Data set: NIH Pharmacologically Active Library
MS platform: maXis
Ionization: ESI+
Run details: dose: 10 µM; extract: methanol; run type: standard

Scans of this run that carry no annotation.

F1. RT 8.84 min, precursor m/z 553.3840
108.0831 <38> / 143.0838 <52> / 208.0358 <36> / 209.0936 <38> / 234.1103 <37> / 263.1876 <43> / 266.1925 <36> / 269.3124 <38> / 298.3472 <71> / 303.8799 <39> / 313.1770 <38> / 314.1834 <41> / 315.1748 <40> / 347.1621 <36> / 436.3487 <41> / 465.2448 <42> / 510.3463 <39> / 510.3851 <46> / 511.3942 <82> / 513.3993 <38> / 538.0724 <39> / 550.6265 <100> / 551.3373 <46> / 551.3448 <44> / 551.3658 <83> / 551.4274 <38> / 551.6245 <96> / 551.8481 <49>

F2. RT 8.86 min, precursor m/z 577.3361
117.0216 <9> / 122.1271 <10> / 124.0792 <9> / 130.1571 <9> / 168.9370 <29> / 170.9320 <19> / 174.8087 <8> / 186.9472 <15> / 194.9571 <9> / 196.9373 <8> / 214.1460 <8> / 222.9533 <14> / 240.9577 <100> / 242.9588 <25> / 243.9536 <11> / 244.9401 <8> / 281.1759 <9> / 326.1453 <9> / 364.1530 <9> / 409.1438 <34> / 410.1489 <17> / 411.1429 <19> / 537.4101 <14> / 545.8616 <9> / 563.3156 <8> / 575.3727 <15> / 575.4182 <17> / 577.3397 <24>

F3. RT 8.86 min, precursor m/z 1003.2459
149.0477 <23> / 223.0665 <23> / 225.0454 <18> / 228.0325 <17> / 266.9960 <29> / 268.9871 <23> / 281.0417 <18> / 285.0068 <44> / 286.9981 <17> / 299.0627 <54> / 300.0662 <37> / 341.0156 <18> / 343.0128 <30> / 355.0681 <61> / 356.0696 <65> / 357.0632 <48> / 358.0659 <17> / 359.0222 <17> / 360.0221 <20> / 361.0295 <18> / 372.0912 <20> / 373.0945 <26> / 429.0951 <36> / 431.0919 <19> / 442.0760 <18> / 537.3994 <24> / 999.3124 <30> / 1003.2468 <100>

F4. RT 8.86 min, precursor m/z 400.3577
109.1057 <9> / 121.0999 <11> / 131.0653 <10> / 132.0812 <11> / 133.0781 <9> / 147.1088 <9> / 149.1245 <11> / 174.1304 <10> / 176.1005 <9> / 195.2017 <9> / 198.1380 <11> / 208.1164 <11> / 212.1208 <10> / 216.1311 <9> / 230.1593 <10> / 244.0096 <10> / 244.1702 <10> / 245.1772 <9> / 255.1712 <11> / 298.2512 <12> / 329.1824 <9> / 331.2548 <9> / 337.7632 <9> / 370.2940 <17> / 384.3207 <24> / 397.4312 <14> / 398.2232 <11> / 400.3573 <100>

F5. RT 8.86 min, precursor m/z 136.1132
92.0490 <38> / 106.0616 <42> / 107.0717 <46> / 121.0956 <56> / 121.8436 <41> / 136.1145 <100>

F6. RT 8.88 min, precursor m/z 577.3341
86.9822 <25> / 103.9318 <21> / 108.9146 <24> / 115.0215 <20> / 122.9093 <18> / 128.8713 <22> / 168.9390 <32> / 170.9316 <25> / 186.9407 <22> / 187.8016 <20> / 188.9462 <44> / 240.9564 <100> / 241.9559 <28> / 242.9556 <46> / 243.9620 <23> / 306.0317 <22> / 341.6702 <18> / 409.1397 <47> / 409.4138 <24> / 410.1430 <19> / 411.1441 <46> / 447.1794 <18> / 470.2905 <22> / 509.3943 <23> / 533.3917 <26> / 538.4241 <22> / 574.3821 <41> / 577.3339 <73>

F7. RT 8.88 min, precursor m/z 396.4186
106.0629 <11> / 116.1106 <11> / 126.8727 <13> / 130.1598 <26> / 133.0254 <9> / 133.1058 <11> / 149.1318 <10> / 150.0910 <11> / 153.0460 <10> / 204.1731 <10> / 213.0785 <10> / 213.1366 <10> / 224.1304 <9> / 234.8390 <11> / 267.0209 <11> / 282.3253 <10> / 284.2968 <34> / 285.2994 <10> / 289.1819 <11> / 290.8155 <10> / 292.1883 <10> / 340.3563 <36> / 341.3429 <10> / 341.3768 <18> / 352.1637 <10> / 384.3200 <17> / 394.3477 <11> / 396.4234 <100>

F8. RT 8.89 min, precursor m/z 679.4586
117.0970 <17> / 120.0728 <14> / 158.0326 <14> / 209.1543 <13> / 223.0560 <16> / 225.0461 <12> / 243.1369 <12> / 267.0053 <14> / 285.0238 <13> / 299.0597 <13> / 311.3258 <13> / 340.3497 <17> / 363.1832 <16> / 396.3589 <14> / 440.2202 <13> / 523.8110 <12> / 551.3153 <17> / 561.3762 <15> / 568.3295 <13> / 572.3650 <14> / 622.2065 <14> / 627.3754 <12> / 641.1091 <16> / 654.4414 <15> / 662.7567 <15> / 676.5114 <15> / 677.4468 <22> / 679.4586 <100>

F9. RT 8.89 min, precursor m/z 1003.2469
133.9337 <14> / 204.9987 <16> / 225.0453 <17> / 226.0294 <14> / 226.0504 <16> / 239.0962 <30> / 243.7984 <17> / 267.0053 <14> / 268.9797 <14> / 280.2391 <17> / 289.0397 <16> / 299.0661 <24> / 344.0177 <25> / 356.0691 <25> / 357.0721 <20> / 371.0984 <22> / 399.3761 <14> / 408.2950 <17> / 415.0387 <17> / 430.0974 <14> / 431.0868 <24> / 485.3955 <17> / 488.1972 <15> / 537.4002 <26> / 538.3900 <15> / 539.4175 <14> / 951.8103 <14> / 1003.2480 <100>

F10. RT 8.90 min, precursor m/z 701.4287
122.1029 <9> / 156.1368 <9> / 176.2274 <9> / 247.1599 <10> / 292.7363 <11> / 360.0214 <10> / 383.1327 <17> / 383.1765 <9> / 439.2010 <13> / 439.2394 <10> / 460.7916 <9> / 537.3904 <22> / 576.3908 <9> / 589.3026 <32> / 590.2922 <21> / 590.3650 <9> / 601.3376 <12> / 602.3159 <10> / 605.3680 <10> / 629.3369 <18> / 630.3351 <10> / 644.3578 <40> / 644.9599 <10> / 645.3704 <100> / 646.3707 <26> / 647.3727 <23> / 698.9611 <11> / 701.4298 <23>

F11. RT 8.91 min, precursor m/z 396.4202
106.0670 <12> / 107.0882 <13> / 130.1593 <21> / 131.1691 <12> / 132.1202 <10> / 134.0996 <15> / 144.1407 <9> / 150.8894 <12> / 152.1486 <11> / 166.1609 <11> / 189.1349 <11> / 191.1824 <14> / 216.7490 <10> / 242.2408 <10> / 270.9680 <10> / 278.0544 <11> / 284.3046 <20> / 285.3115 <11> / 300.2517 <12> / 308.1628 <11> / 316.7821 <9> / 319.9712 <10> / 323.2263 <11> / 340.3577 <25> / 341.3524 <26> / 379.2982 <11> / 394.2142 <11> / 396.4225 <100>

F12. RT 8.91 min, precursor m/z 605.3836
94.0630 <15> / 120.0771 <18> / 122.1030 <20> / 133.0759 <14> / 198.9963 <18> / 213.0059 <14> / 230.0056 <17> / 265.9689 <15> / 268.0890 <14> / 269.2686 <22> / 282.2852 <15> / 343.1839 <14> / 347.1737 <14> / 378.4615 <18> / 398.2711 <14> / 400.9925 <18> / 435.3230 <15> / 537.3348 <17> / 537.3887 <100> / 538.3993 <37> / 539.4004 <33> / 541.8007 <15> / 554.8452 <17> / 561.4024 <20> / 562.8767 <17> / 582.3936 <18> / 603.4070 <22> / 603.4622 <17>

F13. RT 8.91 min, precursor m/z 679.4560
105.0732 <15> / 120.0619 <33> / 122.0568 <15> / 128.1087 <16> / 155.1064 <16> / 161.0164 <21> / 186.1415 <16> / 207.0412 <14> / 244.1621 <17> / 305.0854 <15> / 324.1214 <15> / 328.1290 <18> / 340.3526 <20> / 341.0120 <15> / 343.0475 <16> / 398.3505 <15> / 455.2017 <28> / 537.3965 <24> / 537.4316 <15> / 551.3207 <16> / 563.3348 <15> / 567.3143 <21> / 617.4003 <20> / 643.4094 <14> / 647.3074 <15> / 677.4343 <20> / 677.4677 <22> / 679.4592 <100>

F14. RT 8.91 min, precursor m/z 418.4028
120.9621 <67> / 149.0257 <88> / 150.1300 <69> / 151.1046 <55> / 152.0357 <73> / 167.0498 <88> / 171.1389 <71> / 172.1141 <86> / 180.1754 <69> / 190.0804 <67> / 197.1001 <78> / 203.0456 <100> / 212.0890 <67> / 215.0937 <53> / 223.1333 <98> / 226.1551 <51> / 237.1505 <96> / 240.1297 <61> / 256.2057 <88> / 284.1441 <65> / 315.2925 <96> / 321.1578 <63> / 330.2053 <75> / 330.8964 <92> / 342.1671 <55> / 344.2540 <75> / 371.2015 <82> / 373.2870 <84>

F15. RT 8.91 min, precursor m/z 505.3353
97.0651 <40> / 105.0711 <62> / 111.1212 <43> / 137.1336 <55> / 149.1221 <61> / 158.8995 <58> / 171.1155 <38> / 175.1062 <46> / 231.2114 <43> / 233.2344 <40> / 251.1938 <66> / 265.1720 <49> / 277.2916 <48> / 336.2946 <47> / 376.2500 <59> / 396.3708 <52> / 417.2312 <44> / 423.0649 <61> / 439.9363 <48> / 467.2956 <41> / 467.3403 <57> / 477.2608 <51> / 502.3481 <42> / 502.3941 <49> / 503.1709 <39> / 503.3017 <41> / 503.3794 <66> / 503.4159 <100>

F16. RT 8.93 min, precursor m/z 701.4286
150.0910 <22> / 175.1431 <21> / 180.9858 <23> / 187.0740 <20> / 199.0750 <20> / 205.2638 <20> / 209.0076 <23> / 228.1426 <19> / 252.0621 <23> / 269.1463 <22> / 281.0526 <29> / 356.0830 <21> / 402.1532 <23> / 437.2645 <20> / 441.2063 <20> / 501.2874 <22> / 537.3902 <23> / 589.2992 <27> / 590.3019 <35> / 606.3136 <23> / 644.3524 <36> / 645.3655 <100> / 646.3773 <64> / 698.8876 <21> / 699.4335 <20> / 699.5244 <29> / 699.8771 <24> / 701.4208 <59>

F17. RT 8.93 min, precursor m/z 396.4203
58.0830 <11> / 130.1578 <9> / 138.0814 <9> / 152.9254 <10> / 164.1302 <9> / 182.0907 <8> / 220.9920 <10> / 226.1192 <9> / 226.1492 <8> / 228.2311 <9> / 231.1873 <8> / 251.1781 <10> / 253.0711 <11> / 253.1281 <9> / 280.1691 <11> / 281.1995 <11> / 308.2606 <9> / 311.2205 <9> / 331.1608 <8> / 340.3539 <20> / 352.3028 <9> / 370.3589 <12> / 380.2136 <8> / 381.3127 <8> / 384.3190 <9> / 394.3012 <9> / 394.3365 <11> / 396.4234 <100>

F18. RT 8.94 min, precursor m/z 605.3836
109.0871 <18> / 114.0928 <16> / 120.0750 <16> / 122.0986 <15> / 130.1533 <19> / 133.0828 <15> / 171.1129 <16> / 186.0929 <14> / 202.1646 <15> / 213.0175 <19> / 214.9986 <17> / 228.1409 <15> / 352.7101 <16> / 366.1652 <15> / 517.3627 <15> / 519.3112 <22> / 533.3148 <16> / 536.4909 <18> / 537.3944 <100> / 538.3978 <40> / 539.3917 <40> / 548.1988 <18> / 561.3776 <16> / 564.4266 <19> / 565.4434 <14> / 602.3652 <14> / 602.4922 <18> / 603.4083 <44>

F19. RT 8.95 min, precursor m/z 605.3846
122.1030 <10> / 159.1052 <10> / 160.1110 <7> / 181.0072 <9> / 196.9827 <11> / 228.9924 <9> / 240.0834 <8> / 244.2025 <9> / 285.0136 <8> / 336.1741 <8> / 345.1001 <9> / 385.1894 <8> / 409.2043 <9> / 418.1667 <8> / 472.3558 <9> / 478.0089 <9> / 503.3168 <9> / 521.5494 <8> / 537.0118 <7> / 537.3254 <10> / 537.3911 <100> / 538.3937 <25> / 540.3866 <17> / 554.3436 <8> / 561.4185 <7> / 602.3845 <8> / 602.4774 <7> / 603.3970 <16>

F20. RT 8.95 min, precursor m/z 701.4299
101.0645 <28> / 148.0110 <26> / 150.1275 <28> / 168.1371 <26> / 173.0789 <26> / 182.1927 <23> / 202.1476 <30> / 221.0925 <27> / 243.1368 <26> / 245.1427 <27> / 312.2957 <26> / 324.2002 <23> / 350.2250 <28> / 449.9910 <28> / 454.8212 <28> / 497.2746 <36> / 537.4058 <38> / 539.3619 <25> / 624.3729 <25> / 644.3611 <24> / 645.3633 <96> / 646.3675 <77> / 647.3644 <28> / 660.3813 <24> / 699.3663 <25> / 699.4199 <25> / 699.4598 <39> / 701.4286 <100>

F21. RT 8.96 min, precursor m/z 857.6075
129.9876 <18> / 132.0767 <16> / 196.1094 <15> / 211.2029 <15> / 213.2528 <15> / 226.9489 <16> / 231.0813 <16> / 240.1852 <17> / 248.9906 <16> / 274.1684 <16> / 331.2295 <18> / 377.2621 <15> / 403.2394 <17> / 429.2194 <15> / 537.4077 <19> / 591.4002 <15> / 606.9115 <20> / 671.4441 <15> / 682.9316 <17> / 702.4382 <20> / 727.4990 <19> / 754.5096 <15> / 755.3956 <17> / 755.4963 <100> / 756.5031 <55> / 812.5842 <23> / 813.5698 <27> / 814.5656 <17>

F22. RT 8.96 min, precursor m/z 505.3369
51.0642 <29> / 71.9246 <23> / 134.9999 <20> / 196.0982 <21> / 199.1030 <23> / 208.1281 <20> / 243.1182 <21> / 243.1803 <22> / 246.7435 <20> / 276.1294 <26> / 278.0443 <22> / 315.7202 <23> / 321.1934 <21> / 338.1658 <24> / 399.2129 <19> / 421.2165 <38> / 435.2287 <22> / 443.4288 <21> / 444.2171 <21> / 465.3159 <20> / 465.3743 <23> / 467.3434 <22> / 473.2863 <32> / 501.3621 <21> / 503.3355 <26> / 503.3904 <24> / 503.4304 <35> / 505.3366 <100>

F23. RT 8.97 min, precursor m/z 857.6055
93.8990 <8> / 243.1378 <14> / 244.1404 <9> / 259.1354 <9> / 262.1332 <9> / 275.2274 <9> / 298.1821 <9> / 321.1650 <9> / 359.0704 <9> / 377.2351 <9> / 404.2393 <9> / 421.3065 <8> / 579.8459 <10> / 600.5250 <9> / 664.1307 <9> / 698.4930 <11> / 727.5099 <18> / 755.4999 <100> / 756.5052 <35> / 757.4977 <21> / 757.5159 <22> / 786.6033 <13> / 813.5573 <10> / 813.6124 <13> / 814.0892 <10> / 814.5822 <9> / 855.1052 <8> / 857.6054 <20>

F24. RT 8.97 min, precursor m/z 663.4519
135.8268 <34> / 150.9285 <38> / 172.1063 <29> / 175.1352 <36> / 211.1336 <28> / 224.1602 <44> / 289.0999 <42> / 301.1595 <30> / 323.2871 <29> / 345.1626 <55> / 422.2548 <28> / 431.2548 <28> / 439.2041 <47> / 440.2047 <38> / 479.2570 <43> / 495.2690 <97> / 496.2725 <43> / 507.4691 <28> / 537.3948 <38> / 551.3230 <88> / 552.3253 <37> / 601.2568 <34> / 607.3858 <100> / 608.3922 <44> / 613.3813 <32> / 626.8970 <32> / 661.4773 <43> / 663.4609 <54>

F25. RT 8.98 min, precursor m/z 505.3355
49.0395 <13> / 117.8845 <11> / 129.9876 <12> / 137.1324 <11> / 184.8891 <10> / 191.1714 <10> / 194.9739 <12> / 203.1676 <10> / 243.1307 <15> / 243.2145 <11> / 244.1652 <9> / 252.1063 <10> / 259.0809 <9> / 264.1414 <11> / 311.2521 <13> / 341.7144 <9> / 352.2206 <9> / 360.3312 <10> / 418.2848 <12> / 460.9455 <16> / 465.3959 <10> / 468.3589 <12> / 471.0894 <10> / 471.2751 <11> / 490.4470 <10> / 502.4199 <10> / 503.4258 <28> / 505.3353 <100>

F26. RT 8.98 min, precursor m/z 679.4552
93.9550 <14> / 105.0773 <16> / 122.0634 <16> / 131.0928 <13> / 149.0517 <16> / 187.0876 <11> / 225.0371 <12> / 311.1819 <12> / 315.2148 <12> / 338.3453 <12> / 341.0168 <12> / 383.1493 <12> / 493.2498 <15> / 506.3758 <13> / 527.3517 <12> / 537.3917 <22> / 538.2395 <13> / 550.3491 <19> / 629.3861 <14> / 643.3738 <12> / 650.4227 <12> / 672.1459 <12> / 675.4543 <14> / 677.4691 <23> / 677.6110 <12> / 677.7716 <13> / 677.9219 <12> / 679.4597 <100>

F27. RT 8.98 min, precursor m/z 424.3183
93.0658 <51> / 102.8834 <43> / 107.0759 <42> / 147.0875 <58> / 158.0927 <45> / 164.1098 <51> / 186.9135 <41> / 218.2019 <42> / 241.1084 <45> / 268.1350 <47> / 312.1900 <42> / 316.0776 <54> / 321.1471 <50> / 323.2549 <42> / 325.2153 <45> / 338.1879 <44> / 340.2370 <41> / 349.9793 <40> / 362.1128 <43> / 367.2569 <44> / 370.2719 <54> / 394.2656 <51> / 396.2985 <43> / 406.3108 <42> / 409.2927 <99> / 412.3629 <51> / 421.3841 <67> / 424.3209 <100>

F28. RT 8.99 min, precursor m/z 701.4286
121.0662 <16> / 158.0927 <15> / 158.9597 <15> / 186.1958 <18> / 223.0531 <27> / 226.9509 <20> / 228.1463 <34> / 234.0406 <15> / 234.7506 <17> / 304.7831 <15> / 404.1914 <18> / 495.2452 <22> / 526.7487 <14> / 531.3173 <15> / 537.3929 <16> / 633.4872 <15> / 645.3661 <99> / 646.3689 <46> / 647.3702 <22> / 647.7633 <17> / 649.4259 <17> / 672.8943 <17> / 697.8831 <15> / 698.4818 <15> / 698.9533 <16> / 699.3980 <20> / 699.4700 <17> / 701.4327 <100>

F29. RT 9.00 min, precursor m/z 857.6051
122.1008 <7> / 175.0721 <6> / 176.0821 <7> / 226.9496 <6> / 243.1322 <7> / 260.1365 <7> / 318.1084 <9> / 340.2260 <8> / 341.9720 <7> / 643.4093 <7> / 672.4556 <8> / 697.7358 <7> / 701.4416 <8> / 727.5057 <7> / 728.5035 <10> / 739.4781 <9> / 755.5004 <100> / 755.9484 <7> / 756.5036 <29> / 757.5097 <21> / 758.5129 <10> / 785.5668 <8> / 801.5162 <8> / 811.5699 <7> / 853.5738 <10> / 854.5663 <10> / 854.5832 <7> / 857.6063 <24>

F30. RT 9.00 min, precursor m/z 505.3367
125.0990 <13> / 136.0844 <14> / 151.0802 <17> / 158.1327 <15> / 187.1176 <14> / 245.1646 <15> / 254.8822 <19> / 293.2713 <13> / 302.8924 <13> / 331.2297 <16> / 332.0379 <12> / 368.0796 <14> / 374.0297 <16> / 389.2588 <12> / 403.2316 <15> / 415.2903 <19> / 420.2614 <16> / 427.1357 <13> / 437.2438 <15> / 463.3116 <16> / 464.2974 <15> / 467.3357 <30> / 489.4030 <14> / 502.4163 <14> / 502.4744 <16> / 503.3203 <13> / 503.3900 <34> / 505.3328 <100>

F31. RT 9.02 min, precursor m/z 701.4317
62.9436 <11> / 101.1205 <12> / 158.9653 <38> / 226.9507 <16> / 228.1506 <16> / 228.2040 <11> / 274.0762 <10> / 313.1831 <11> / 355.1468 <16> / 437.2062 <13> / 496.2789 <17> / 497.2746 <22> / 498.2779 <10> / 526.3376 <11> / 537.3914 <17> / 589.3027 <12> / 590.3699 <10> / 601.3531 <12> / 617.3625 <13> / 645.3666 <100> / 646.3708 <38> / 676.7875 <14> / 698.4847 <15> / 698.9890 <36> / 699.4366 <17> / 699.4740 <24> / 699.4850 <23> / 701.4280 <98>

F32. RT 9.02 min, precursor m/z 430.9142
124.9276 <39> / 158.9647 <40> / 159.9801 <58> / 163.1499 <38> / 164.9165 <35> / 171.1207 <39> / 174.1069 <53> / 184.1159 <44> / 191.0586 <38> / 216.1810 <34> / 228.1710 <30> / 230.1414 <37> / 235.0404 <33> / 245.1801 <46> / 258.1783 <32> / 282.1949 <33> / 294.1854 <38> / 307.1783 <34> / 312.2255 <30> / 330.2306 <36> / 342.1855 <35> / 344.1839 <34> / 365.2936 <41> / 371.1828 <32> / 398.2195 <34> / 412.3953 <48> / 428.3901 <50> / 429.3191 <100>

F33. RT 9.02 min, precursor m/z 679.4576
135.0046 <18> / 140.9471 <24> / 149.0468 <22> / 150.1008 <20> / 163.9441 <21> / 212.7620 <19> / 235.1869 <20> / 251.0425 <18> / 284.9868 <20> / 311.2907 <18> / 318.1226 <20> / 318.2682 <20> / 353.3458 <20> / 355.0689 <19> / 359.2590 <24> / 395.1434 <19> / 420.2450 <20> / 455.1779 <18> / 488.3204 <19> / 494.2493 <29> / 512.2520 <21> / 537.3902 <21> / 567.3109 <37> / 575.4165 <25> / 605.3694 <33> / 677.4423 <31> / 677.4706 <27> / 679.4579 <100>

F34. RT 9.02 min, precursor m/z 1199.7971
219.0170 <7> / 226.9430 <6> / 320.8618 <7> / 321.1400 <8> / 346.0177 <7> / 350.3554 <8> / 390.0013 <8> / 441.7625 <6> / 447.8911 <7> / 471.9278 <6> / 491.2010 <7> / 535.2193 <6> / 537.3947 <100> / 538.3973 <38> / 539.3857 <14> / 540.4628 <6> / 560.7586 <7> / 563.1649 <7> / 564.2328 <6> / 685.4223 <16> / 685.5024 <7> / 686.4419 <11> / 688.4420 <6> / 733.4296 <7> / 899.6108 <9> / 923.5992 <7> / 1000.8047 <6> / 1011.0118 <8>

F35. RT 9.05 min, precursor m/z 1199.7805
172.0541 <6> / 217.8728 <7> / 219.1792 <11> / 259.1675 <7> / 264.9118 <6> / 359.0479 <8> / 362.9352 <6> / 453.2395 <6> / 506.5550 <6> / 527.2833 <6> / 537.3900 <100> / 537.9094 <5> / 538.3975 <18> / 539.4032 <12> / 540.3824 <6> / 620.2652 <6> / 677.3832 <5> / 685.4282 <7> / 685.4642 <8> / 686.4442 <10> / 687.4152 <6> / 726.8270 <5> / 732.3911 <5> / 733.4285 <8> / 1175.8563 <7> / 1196.2258 <5> / 1197.7563 <19> / 1199.7739 <83>

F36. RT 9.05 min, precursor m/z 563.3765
112.8990 <13> / 155.0643 <11> / 166.1353 <11> / 174.1279 <12> / 196.0955 <10> / 213.1861 <12> / 226.9531 <36> / 282.2897 <12> / 295.0873 <10> / 310.3118 <11> / 311.9548 <13> / 330.2198 <14> / 341.2437 <10> / 357.1534 <18> / 461.2618 <12> / 490.3324 <10> / 506.4609 <11> / 520.4139 <10> / 521.3776 <11> / 522.3759 <18> / 523.3970 <13> / 524.3982 <11> / 541.4211 <15> / 542.3152 <12> / 550.1578 <11> / 560.5137 <11> / 561.3773 <16> / 563.3729 <100>

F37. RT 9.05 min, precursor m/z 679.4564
107.0512 <13> / 120.0815 <12> / 128.1110 <14> / 145.0573 <12> / 150.1290 <15> / 151.1269 <12> / 162.0511 <13> / 163.1169 <13> / 231.0784 <12> / 236.9942 <13> / 259.0489 <14> / 308.1139 <12> / 381.1301 <12> / 383.1494 <16> / 398.8394 <13> / 439.2312 <13> / 440.2036 <20> / 495.2577 <16> / 497.3160 <14> / 504.3401 <16> / 550.3109 <15> / 577.3422 <12> / 607.3759 <12> / 648.3713 <15> / 676.4678 <21> / 677.1293 <12> / 677.4429 <32> / 679.4581 <100>

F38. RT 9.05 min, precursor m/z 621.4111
122.0995 <10> / 127.9691 <9> / 158.9631 <12> / 167.0550 <9> / 168.9420 <11> / 170.9363 <18> / 186.9407 <8> / 201.1556 <9> / 224.9357 <8> / 227.2160 <9> / 240.9608 <22> / 242.9593 <31> / 271.2893 <9> / 280.1825 <8> / 313.1800 <53> / 340.3398 <9> / 402.2491 <9> / 411.1500 <14> / 511.2559 <9> / 547.8215 <10> / 553.3797 <18> / 554.3882 <18> / 577.3305 <22> / 577.7827 <9> / 578.3346 <13> / 579.3351 <14> / 579.5873 <9> / 621.4162 <100>

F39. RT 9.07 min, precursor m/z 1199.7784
219.1752 <20> / 220.1850 <7> / 265.9526 <6> / 283.1151 <6> / 379.7558 <6> / 460.1980 <5> / 512.8231 <6> / 537.3256 <7> / 537.3925 <67> / 538.3937 <27> / 539.4008 <14> / 563.2100 <5> / 619.2958 <7> / 677.9374 <5> / 685.4465 <7> / 716.5131 <5> / 731.2657 <6> / 732.4124 <5> / 842.4415 <5> / 880.5092 <5> / 898.4889 <5> / 899.5770 <5> / 921.5540 <6> / 922.5815 <9> / 1184.8739 <6> / 1187.9109 <5> / 1197.7438 <17> / 1199.7742 <100>

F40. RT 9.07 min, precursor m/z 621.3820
94.0688 <21> / 134.0927 <22> / 159.1078 <24> / 162.1296 <20> / 182.9430 <20> / 198.9384 <24> / 217.2768 <20> / 222.9461 <20> / 236.1095 <22> / 240.9586 <58> / 242.9585 <33> / 263.1964 <21> / 311.2942 <25> / 313.1798 <100> / 314.1866 <72> / 315.1839 <23> / 411.1386 <22> / 468.8716 <21> / 473.3037 <21> / 546.1270 <22> / 553.3871 <78> / 554.3939 <82> / 555.3812 <23> / 577.3206 <33> / 577.3389 <29> / 578.3256 <22> / 579.3322 <30> / 580.3303 <23>

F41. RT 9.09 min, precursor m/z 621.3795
107.0512 <25> / 147.0827 <27> / 179.1936 <22> / 196.9511 <26> / 219.1744 <34> / 226.9471 <39> / 240.9583 <29> / 242.9523 <43> / 288.1573 <24> / 313.1793 <100> / 314.1778 <25> / 315.1867 <28> / 375.1930 <23> / 388.1640 <24> / 409.1465 <24> / 411.1502 <32> / 511.3908 <24> / 525.4157 <22> / 553.3861 <41> / 554.3950 <33> / 577.3323 <41> / 579.3442 <25> / 580.3237 <26> / 594.8516 <27> / 603.4061 <24> / 614.3282 <28> / 619.3256 <25> / 619.4152 <41>

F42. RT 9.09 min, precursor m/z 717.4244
127.0656 <13> / 135.1133 <10> / 137.1009 <13> / 148.9520 <12> / 175.9606 <16> / 181.1331 <11> / 190.1573 <12> / 193.1596 <11> / 226.9531 <19> / 235.0557 <13> / 251.0488 <11> / 264.9960 <12> / 281.0460 <13> / 349.1792 <15> / 368.3584 <12> / 391.1892 <14> / 419.2134 <15> / 441.2233 <23> / 476.8740 <11> / 497.2751 <100> / 498.2813 <53> / 498.3285 <21> / 499.2826 <28> / 515.2669 <11> / 553.3996 <13> / 564.4976 <12> / 657.4031 <11> / 673.9221 <11>

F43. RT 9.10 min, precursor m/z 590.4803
95.0870 <50> / 184.8918 <50> / 189.0775 <42> / 189.1268 <49> / 191.0668 <54> / 224.0619 <49> / 252.8763 <45> / 303.1765 <47> / 310.3118 <42> / 320.8405 <53> / 329.1573 <41> / 389.8834 <49> / 398.3466 <52> / 421.8337 <48> / 465.4775 <43> / 505.3417 <41> / 543.2936 <42> / 545.3472 <42> / 547.3944 <43> / 548.4645 <45> / 549.4102 <44> / 551.4066 <55> / 554.3344 <48> / 554.8641 <47> / 571.4893 <41> / 586.9221 <56> / 587.5601 <43> / 588.4061 <100>

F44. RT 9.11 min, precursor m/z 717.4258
122.0701 <20> / 189.1378 <20> / 193.0217 <25> / 193.1665 <28> / 214.1200 <24> / 224.0679 <21> / 226.9507 <19> / 228.1500 <24> / 257.0252 <19> / 262.1430 <21> / 277.1425 <19> / 283.2626 <21> / 348.6960 <21> / 378.9922 <21> / 397.2695 <33> / 426.1779 <23> / 441.2246 <24> / 442.2230 <39> / 453.4430 <19> / 497.2769 <100> / 498.2814 <28> / 653.4034 <19> / 691.5043 <19> / 711.4612 <20> / 715.4011 <20> / 715.4696 <34> / 715.6346 <20> / 717.4243 <29>

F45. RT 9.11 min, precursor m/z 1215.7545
80.9895 <10> / 263.2107 <9> / 281.0494 <10> / 313.1818 <78> / 314.1958 <10> / 315.1988 <9> / 364.9134 <8> / 388.8663 <10> / 401.9378 <14> / 427.3579 <8> / 434.8998 <10> / 435.1488 <9> / 515.9297 <8> / 525.4067 <11> / 537.3996 <8> / 551.3676 <8> / 553.3863 <100> / 554.3900 <31> / 555.2956 <10> / 619.3307 <10> / 702.6865 <9> / 707.3688 <8> / 708.4135 <10> / 810.7424 <8> / 811.1788 <8> / 858.2803 <8> / 1213.0951 <8> / 1215.7383 <81>

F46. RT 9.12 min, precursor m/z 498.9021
98.9765 <47> / 118.0640 <41> / 147.1141 <57> / 158.9657 <84> / 159.1154 <57> / 177.0580 <38> / 179.1138 <66> / 199.1508 <48> / 203.1734 <39> / 220.0581 <39> / 223.1393 <36> / 226.9482 <39> / 229.1582 <36> / 268.2981 <39> / 294.2845 <52> / 312.2889 <37> / 317.1614 <65> / 360.3011 <41> / 369.3102 <40> / 398.9865 <39> / 456.3125 <46> / 479.3678 <100> / 481.2477 <44> / 495.3599 <45> / 496.3180 <54> / 496.3845 <47> / 496.4865 <39> / 497.3117 <44>

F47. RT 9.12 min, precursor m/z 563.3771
132.0814 <29> / 135.0139 <21> / 140.0483 <26> / 158.9680 <30> / 221.2199 <20> / 226.9521 <62> / 266.9599 <26> / 300.9247 <30> / 331.2116 <21> / 359.3233 <24> / 363.2386 <26> / 375.4514 <25> / 409.3858 <20> / 413.2891 <26> / 421.9850 <23> / 424.2900 <23> / 449.2274 <26> / 501.2608 <23> / 508.3260 <30> / 520.3483 <44> / 521.3777 <56> / 522.3773 <21> / 524.4107 <22> / 543.3447 <20> / 548.4786 <20> / 560.5043 <26> / 561.3948 <35> / 563.3774 <100>

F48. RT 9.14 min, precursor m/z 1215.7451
158.9547 <10> / 174.9377 <11> / 226.9474 <17> / 244.1372 <10> / 257.8842 <9> / 257.9737 <9> / 265.9559 <17> / 308.9005 <8> / 313.1808 <18> / 314.1859 <10> / 315.1371 <9> / 354.3005 <8> / 451.8930 <7> / 553.3996 <26> / 554.3914 <11> / 554.5922 <11> / 576.3718 <9> / 590.1184 <8> / 644.2576 <8> / 688.3622 <8> / 788.7466 <8> / 830.1877 <10> / 852.7381 <9> / 1149.3278 <9> / 1212.8036 <8> / 1213.7206 <25> / 1213.8505 <9> / 1215.7460 <100>

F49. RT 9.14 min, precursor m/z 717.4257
88.9797 <10> / 111.0457 <10> / 123.0792 <9> / 135.1133 <10> / 137.0976 <9> / 151.1079 <14> / 153.0559 <9> / 158.9609 <15> / 193.1608 <9> / 221.1429 <11> / 252.8906 <8> / 261.1449 <10> / 261.2318 <10> / 267.0443 <9> / 287.2020 <8> / 355.0614 <9> / 357.0631 <9> / 436.9774 <9> / 441.2101 <15> / 469.5657 <9> / 497.2775 <100> / 498.2818 <43> / 499.2931 <14> / 536.7583 <9> / 667.2065 <9> / 713.9849 <8> / 714.9691 <9> / 717.4207 <12>

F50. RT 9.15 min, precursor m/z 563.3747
102.0875 <12> / 119.0499 <12> / 170.0809 <13> / 185.1057 <12> / 208.9472 <17> / 226.9610 <13> / 282.2815 <16> / 288.1911 <15> / 305.1898 <17> / 307.2341 <12> / 310.3070 <13> / 312.1481 <19> / 345.1815 <14> / 388.1600 <16> / 441.4948 <15> / 450.3586 <12> / 490.3412 <14> / 493.3515 <11> / 495.4137 <12> / 518.8486 <12> / 521.3790 <12> / 523.3882 <14> / 524.3947 <14> / 525.4010 <12> / 526.4198 <15> / 529.3326 <12> / 531.2943 <17> / 563.3782 <100>

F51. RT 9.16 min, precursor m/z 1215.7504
106.9544 <9> / 158.9678 <9> / 216.9307 <8> / 220.1790 <6> / 281.0559 <6> / 286.0192 <8> / 306.8911 <11> / 313.1716 <17> / 319.9142 <7> / 447.3447 <6> / 517.1091 <6> / 526.7805 <7> / 535.4817 <9> / 537.3762 <6> / 538.4379 <6> / 553.3932 <8> / 554.3950 <17> / 659.8188 <6> / 730.7006 <8> / 741.8362 <6> / 764.1292 <6> / 772.9794 <8> / 802.6246 <6> / 876.6921 <6> / 902.0001 <6> / 1068.5286 <8> / 1213.7164 <12> / 1215.7449 <100>
